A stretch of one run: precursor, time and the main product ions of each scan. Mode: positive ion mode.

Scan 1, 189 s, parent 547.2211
[287.077,20]
[297.026,23]
[307.150,19]
[323.198,22]
[401.245,20]
[510.013,22]
[544.253,22]
[544.750,23]
[545.276,22]
[547.216,100]

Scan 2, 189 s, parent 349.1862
[123.044,87]
[156.913,64]
[185.117,83]
[197.105,84]
[230.114,75]
[252.128,75]
[254.996,70]
[298.035,91]
[303.201,100]
[309.153,77]

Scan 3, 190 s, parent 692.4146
[279.124,53]
[352.199,52]
[367.196,51]
[446.260,85]
[675.377,75]
[676.392,81]
[687.454,59]
[689.900,69]
[690.050,58]
[692.412,100]

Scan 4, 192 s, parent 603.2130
[272.103,78]
[377.129,68]
[442.129,66]
[446.206,66]
[528.343,68]
[553.753,76]
[567.281,74]
[591.656,82]
[593.090,76]
[601.354,100]

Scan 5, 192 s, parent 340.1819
[153.092,15]
[180.054,14]
[181.047,14]
[189.128,17]
[212.106,18]
[279.158,16]
[298.737,18]
[304.034,17]
[338.200,16]
[340.177,100]

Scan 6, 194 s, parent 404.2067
[110.075,87]
[125.093,75]
[188.104,87]
[191.036,68]
[241.068,70]
[342.234,65]
[356.252,68]
[357.685,82]
[393.726,89]
[402.111,100]

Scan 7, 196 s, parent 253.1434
[97.988,16]
[123.081,18]
[151.116,20]
[207.098,17]
[210.097,23]
[219.208,16]
[219.259,17]
[235.130,19]
[239.089,18]
[253.140,100]

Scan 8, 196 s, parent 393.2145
[217.115,93]
[223.110,95]
[245.187,100]
[252.123,95]
[296.156,84]
[309.160,83]
[368.712,86]
[370.173,97]
[378.282,88]
[391.183,83]

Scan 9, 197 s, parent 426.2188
[119.023,18]
[157.130,23]
[199.184,17]
[227.138,20]
[285.129,21]
[301.997,22]
[367.181,23]
[382.190,22]
[423.199,22]
[426.213,100]

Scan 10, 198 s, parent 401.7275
[113.871,77]
[115.039,80]
[127.076,80]
[170.098,100]
[211.086,76]
[241.102,86]
[252.129,85]
[274.136,97]
[299.096,79]
[399.840,92]

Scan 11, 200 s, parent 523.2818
[133.085,76]
[154.044,62]
[181.046,65]
[206.117,67]
[215.149,58]
[259.123,73]
[283.179,58]
[327.168,60]
[512.775,100]
[520.798,58]

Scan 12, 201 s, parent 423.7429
[110.074,79]
[171.063,76]
[188.107,71]
[258.121,64]
[302.679,63]
[305.159,67]
[347.175,67]
[415.222,100]
[415.317,69]
[415.736,71]

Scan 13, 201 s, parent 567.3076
[211.139,10]
[411.279,10]
[419.236,10]
[459.258,11]
[556.309,12]
[556.804,14]
[557.309,15]
[560.330,12]
[565.271,16]
[567.301,100]

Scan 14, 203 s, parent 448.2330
[177.821,9]
[215.029,8]
[237.083,8]
[296.149,8]
[341.179,8]
[437.239,9]
[437.732,8]
[445.697,8]
[445.729,14]
[448.228,100]

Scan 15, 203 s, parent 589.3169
[133.084,6]
[207.141,6]
[216.989,6]
[307.172,6]
[578.316,7]
[583.975,7]
[586.804,14]
[586.839,10]
[587.295,15]
[589.309,100]

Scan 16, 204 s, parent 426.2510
[161.883,94]
[219.120,74]
[237.117,77]
[237.936,100]
[262.134,77]
[267.126,73]
[276.147,79]
[307.672,94]
[370.089,87]
[415.265,98]

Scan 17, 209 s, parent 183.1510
[82.911,15]
[95.973,14]
[113.964,21]
[141.950,17]
[155.044,14]
[156.136,100]
[157.141,15]
[165.095,16]
[168.082,12]
[183.148,71]

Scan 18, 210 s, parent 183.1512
[112.953,20]
[113.046,18]
[125.981,16]
[127.092,25]
[141.957,19]
[142.000,15]
[156.138,100]
[157.144,38]
[181.170,16]
[183.150,85]

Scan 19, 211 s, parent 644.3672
[262.137,32]
[349.182,31]
[393.196,33]
[611.321,44]
[619.308,38]
[622.342,31]
[637.567,35]
[641.321,47]
[642.331,41]
[644.367,100]

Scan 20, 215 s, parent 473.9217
[166.065,57]
[210.111,54]
[238.105,58]
[303.129,54]
[372.697,53]
[449.897,59]
[471.904,100]
[472.134,56]
[472.235,51]
[472.320,53]

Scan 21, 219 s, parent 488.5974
[199.097,68]
[208.096,63]
[279.817,58]
[287.139,75]
[365.189,60]
[375.180,59]
[425.376,74]
[448.762,63]
[452.231,65]
[486.922,100]

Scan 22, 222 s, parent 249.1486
[78.906,64]
[185.073,100]
[189.929,75]
[195.062,64]
[203.133,61]
[211.079,69]
[245.090,72]
[247.063,81]
[247.144,80]
[247.182,89]

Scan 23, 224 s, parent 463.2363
[121.066,59]
[187.114,51]
[188.150,59]
[282.757,52]
[295.173,66]
[308.162,69]
[349.185,100]
[400.250,63]
[432.213,57]
[439.204,71]

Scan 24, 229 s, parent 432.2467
[147.082,74]
[152.106,79]
[166.813,67]
[173.115,64]
[220.102,69]
[293.209,100]
[309.034,71]
[313.142,69]
[411.174,75]
[420.194,69]

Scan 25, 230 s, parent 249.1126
[110.069,16]
[127.076,20]
[136.058,16]
[166.042,18]
[171.112,21]
[195.040,16]
[218.072,15]
[234.101,20]
[247.066,18]
[249.109,100]

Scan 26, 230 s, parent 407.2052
[209.120,37]
[265.132,38]
[289.183,37]
[291.181,49]
[316.716,48]
[340.213,37]
[364.406,44]
[389.237,41]
[405.230,48]
[407.203,100]

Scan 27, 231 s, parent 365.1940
[161.099,43]
[217.142,43]
[225.115,42]
[265.035,53]
[289.172,51]
[297.957,45]
[347.798,56]
[359.925,49]
[363.218,43]
[365.194,100]

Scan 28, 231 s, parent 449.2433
[136.123,100]
[149.114,74]
[174.119,87]
[174.182,69]
[256.161,69]
[287.151,74]
[341.230,84]
[351.210,84]
[430.245,73]
[447.191,76]

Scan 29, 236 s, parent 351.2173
[120.985,7]
[137.093,8]
[269.131,8]
[306.242,8]
[317.248,8]
[326.374,8]
[333.168,7]
[349.160,7]
[349.195,18]
[351.213,100]

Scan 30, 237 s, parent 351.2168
[135.048,6]
[152.151,7]
[215.927,8]
[217.060,5]
[234.748,7]
[279.135,6]
[333.099,6]
[334.208,9]
[349.195,31]
[351.215,100]

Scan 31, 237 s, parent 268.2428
[101.044,38]
[154.945,32]
[183.102,30]
[207.173,32]
[209.200,30]
[210.182,100]
[229.213,53]
[229.959,36]
[239.209,32]
[266.181,36]

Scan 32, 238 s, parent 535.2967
[159.127,69]
[283.139,57]
[286.199,72]
[338.164,65]
[412.063,65]
[425.216,60]
[463.105,76]
[519.329,57]
[531.946,60]
[535.297,100]

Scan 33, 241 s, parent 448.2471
[123.087,100]
[136.088,71]
[165.082,67]
[183.107,78]
[323.092,87]
[341.172,73]
[397.127,70]
[411.235,68]
[428.230,78]
[430.221,67]

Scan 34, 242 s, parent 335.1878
[120.081,98]
[224.101,87]
[225.103,91]
[251.163,92]
[251.191,81]
[269.144,83]
[276.091,77]
[297.157,77]
[333.165,85]
[333.213,100]

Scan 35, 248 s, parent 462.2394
[123.078,100]
[241.010,44]
[243.060,38]
[301.085,36]
[309.105,33]
[346.219,33]
[380.224,33]
[391.022,36]
[445.249,34]
[460.244,34]

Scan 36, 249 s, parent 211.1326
[99.043,71]
[99.974,53]
[121.097,71]
[135.115,90]
[153.129,56]
[155.145,60]
[165.092,100]
[177.058,61]
[178.063,66]
[209.140,47]

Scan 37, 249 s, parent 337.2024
[142.817,19]
[157.065,25]
[222.118,28]
[234.183,31]
[279.155,17]
[279.235,23]
[281.067,24]
[285.172,23]
[335.179,20]
[337.201,100]

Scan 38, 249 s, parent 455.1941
[124.047,38]
[129.096,36]
[282.055,34]
[317.173,34]
[370.311,36]
[388.292,37]
[404.138,35]
[453.177,44]
[453.247,41]
[455.190,100]

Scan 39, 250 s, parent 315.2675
[207.950,5]
[212.200,100]
[213.201,16]
[313.162,20]

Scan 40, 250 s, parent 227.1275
[116.941,52]
[155.957,62]
[173.149,63]
[174.987,71]
[182.873,100]
[191.188,72]
[204.981,62]
[209.192,68]
[225.108,68]
[225.148,57]

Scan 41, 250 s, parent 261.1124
[146.055,14]
[149.022,25]
[158.082,15]
[160.171,16]
[195.115,12]
[208.082,17]
[223.014,14]
[241.050,17]
[261.110,100]

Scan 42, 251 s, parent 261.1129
[87.018,100]
[111.078,72]
[125.098,72]
[143.994,77]
[184.099,72]
[206.995,72]
[221.110,89]
[222.064,82]
[242.068,85]
[251.068,93]

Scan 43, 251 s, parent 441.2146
[107.087,79]
[251.096,72]
[267.120,79]
[267.201,79]
[299.078,77]
[307.228,72]
[343.219,100]
[387.170,70]
[412.151,85]
[439.292,93]

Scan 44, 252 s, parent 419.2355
[115.040,36]
[231.119,68]
[245.142,32]
[246.135,32]
[246.253,32]
[273.178,31]
[306.106,31]
[332.079,32]
[401.210,43]
[419.238,100]

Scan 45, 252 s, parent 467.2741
[133.024,87]
[147.031,82]
[175.116,100]
[181.017,84]
[266.171,100]
[290.114,80]
[291.152,84]
[366.174,80]
[422.261,78]
[465.178,82]

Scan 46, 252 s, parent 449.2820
[77.972,58]
[110.067,93]
[188.079,48]
[333.168,46]
[335.176,100]
[337.933,50]
[365.193,56]
[433.190,61]
[447.230,61]
[447.286,55]

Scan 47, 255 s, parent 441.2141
[134.110,81]
[280.167,73]
[283.110,81]
[309.213,68]
[335.155,64]
[360.273,80]
[361.180,100]
[407.277,64]
[438.713,93]
[439.226,66]

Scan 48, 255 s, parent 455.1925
[209.157,58]
[260.117,68]
[360.420,61]
[365.710,76]
[381.672,68]
[399.168,65]
[421.207,58]
[435.338,70]
[452.324,72]
[453.209,100]

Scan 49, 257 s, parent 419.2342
[175.119,53]
[213.114,91]
[224.932,48]
[227.126,60]
[231.120,79]
[277.169,56]
[383.237,54]
[397.884,48]
[401.212,100]
[419.238,57]

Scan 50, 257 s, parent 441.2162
[224.100,89]
[249.176,89]
[296.145,79]
[304.930,79]
[370.203,82]
[372.236,84]
[375.214,100]
[399.135,72]
[438.229,72]
[439.254,77]

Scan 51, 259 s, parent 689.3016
[156.168,35]
[363.187,28]
[373.096,30]
[376.117,32]
[405.082,30]
[436.892,34]
[473.196,33]
[491.191,32]
[547.206,28]
[689.297,100]

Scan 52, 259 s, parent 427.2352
[150.046,13]
[221.087,14]
[227.027,13]
[244.147,13]
[314.803,13]
[348.281,18]
[409.207,23]
[424.235,19]
[425.250,44]
[427.230,100]

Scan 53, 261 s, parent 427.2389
[129.071,87]
[154.863,76]
[189.132,63]
[195.032,73]
[211.110,71]
[312.212,63]
[337.209,62]
[407.244,68]
[425.132,97]
[425.245,100]

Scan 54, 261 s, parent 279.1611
[109.063,82]
[135.001,72]
[149.022,58]
[196.087,62]
[219.070,13]
[243.131,82]
[247.157,70]
[273.323,48]
[277.133,100]
[277.176,82]

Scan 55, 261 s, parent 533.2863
[167.144,71]
[221.128,66]
[221.152,75]
[263.114,84]
[307.155,80]
[335.180,100]
[505.274,79]
[521.026,89]
[531.256,75]
[531.285,82]

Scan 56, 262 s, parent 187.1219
[123.118,23]
[125.990,34]
[127.094,46]
[140.109,26]
[148.100,28]
[149.102,23]
[166.066,25]
[167.137,26]
[171.084,27]
[187.118,100]

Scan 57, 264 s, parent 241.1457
[123.045,44]
[127.152,40]
[144.982,38]
[164.155,35]
[176.967,34]
[197.049,34]
[221.110,32]
[229.945,38]
[239.138,40]
[241.143,100]

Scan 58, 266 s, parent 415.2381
[105.076,9]
[110.070,8]
[163.068,8]
[171.103,20]
[216.134,10]
[227.126,13]
[385.138,9]
[397.222,16]
[408.692,10]
[415.234,100]

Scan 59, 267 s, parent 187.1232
[86.883,71]
[101.024,70]
[114.865,48]
[127.094,86]
[131.962,39]
[143.999,75]
[163.119,100]
[185.097,66]

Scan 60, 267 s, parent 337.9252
[157.103,55]
[158.974,48]
[239.117,53]
[246.163,53]
[285.169,53]
[293.191,57]
[319.200,66]
[322.280,54]
[329.723,67]
[335.184,100]

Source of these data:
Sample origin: Homo sapiens
MS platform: maXis
Preparation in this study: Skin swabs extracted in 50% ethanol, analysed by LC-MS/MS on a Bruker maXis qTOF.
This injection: material: facial skin swab; time: day 3
Data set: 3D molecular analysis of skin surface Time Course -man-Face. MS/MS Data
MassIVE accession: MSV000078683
